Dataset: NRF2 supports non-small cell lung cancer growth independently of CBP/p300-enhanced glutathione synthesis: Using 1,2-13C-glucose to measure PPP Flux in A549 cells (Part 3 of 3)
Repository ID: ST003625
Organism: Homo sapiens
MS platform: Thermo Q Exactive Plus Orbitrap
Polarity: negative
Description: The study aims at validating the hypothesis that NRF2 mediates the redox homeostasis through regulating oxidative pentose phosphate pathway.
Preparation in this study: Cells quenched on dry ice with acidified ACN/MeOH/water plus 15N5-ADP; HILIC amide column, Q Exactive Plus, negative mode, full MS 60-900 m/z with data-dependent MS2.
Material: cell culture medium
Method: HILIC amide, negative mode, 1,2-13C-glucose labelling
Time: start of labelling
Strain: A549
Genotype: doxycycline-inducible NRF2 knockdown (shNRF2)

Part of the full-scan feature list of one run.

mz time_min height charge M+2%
116.929 7.46 2.0e5 - -
125.899 7.47 1.6e5 - -
76.969 7.47 1.2e5 - -
116.933 7.48 4.1e5 - -
155.063 7.48 1.1e5 - -
125.899 7.49 2.0e5 - -
125.899 7.51 1.6e5 - -
94.979 7.52 1.3e6 - -
117.928 7.52 1.2e6 - -
217.011 7.52 1.4e5 - -
60.001 7.52 1.1e5 - -
76.969 7.52 1.1e5 - -
60.015 7.53 2.4e5 - -
125.899 7.54 2.1e5 - -
169.876 7.54 1.0e5 - -
76.969 7.55 1.2e5 - -
114.935 7.56 9.5e5 - -
116.933 7.58 4.1e5 - -
125.899 7.58 2.3e5 - -
154.938 7.58 1.2e5 - -
94.979 7.58 1.3e6 - -
117.927 7.58 1.3e6 - -
94.979 7.61 1.3e6 - -
155.064 7.61 1.1e5 - -
96.968 7.61 7.6e5 - -
142.019 7.62 2.6e5 - -
76.969 7.62 1.2e5 - -
116.933 7.63 4.4e5 - -
94.979 7.63 1.3e6 - -
125.899 7.63 2.1e5 - -
60.019 7.65 1.8e5 - -
117.927 7.66 1.2e6 - -
125.899 7.66 2.0e5 - -
155.063 7.66 1.1e5 - -
142.019 7.67 2.9e5 - -
116.933 7.68 4.5e5 - -
60.031 7.68 1.6e5 - -
142.019 7.68 2.6e5 - -
154.946 7.70 1.3e6 - -
94.979 7.70 1.3e6 - -
123.901 7.70 5.6e5 - -
117.927 7.72 1.3e6 - -
76.969 7.72 1.2e5 - -
137.026 7.72 1.1e5 - -
99.924 7.72 1.3e5 - -
125.899 7.73 2.1e5 - -
60.001 7.73 1.6e5 - -
61.019 7.74 1.4e5 - -
60.019 7.75 2.2e5 - -
142.019 7.75 2.6e5 - -
117.927 7.77 1.3e6 - -
60.031 7.77 1.5e5 - -
155.064 7.77 1.2e5 - -
96.968 7.79 7.4e5 - -
60.001 7.79 1.4e5 - -
123.901 7.79 5.6e5 - -
61.019 7.80 1.9e5 - -
76.969 7.80 1.2e5 - -
125.899 7.81 2.2e5 - -
96.968 7.82 7.4e5 - -
155.063 7.82 1.1e5 - -
117.927 7.83 1.3e6 - -
76.969 7.83 1.4e5 - -
116.933 7.85 4.9e5 - -
154.938 7.86 1.1e5 - -
61.971 7.86 2.7e5 - -
94.979 7.86 1.4e6 - -
125.899 7.86 1.8e5 - -
117.927 7.87 1.3e6 - -
61.019 7.88 1.3e5 - -
137.026 7.88 1.1e5 - -
142.019 7.88 2.7e5 - -
96.968 7.89 6.9e5 - -
76.969 7.91 1.1e5 - -
96.968 7.93 6.4e5 - -
142.019 7.93 2.4e5 - -
60.001 7.94 1.3e5 - -
117.927 7.95 1.3e6 - -
125.899 7.95 2.1e5 - -
115.039 7.98 4.5e5 - -
94.979 7.99 1.3e6 - -
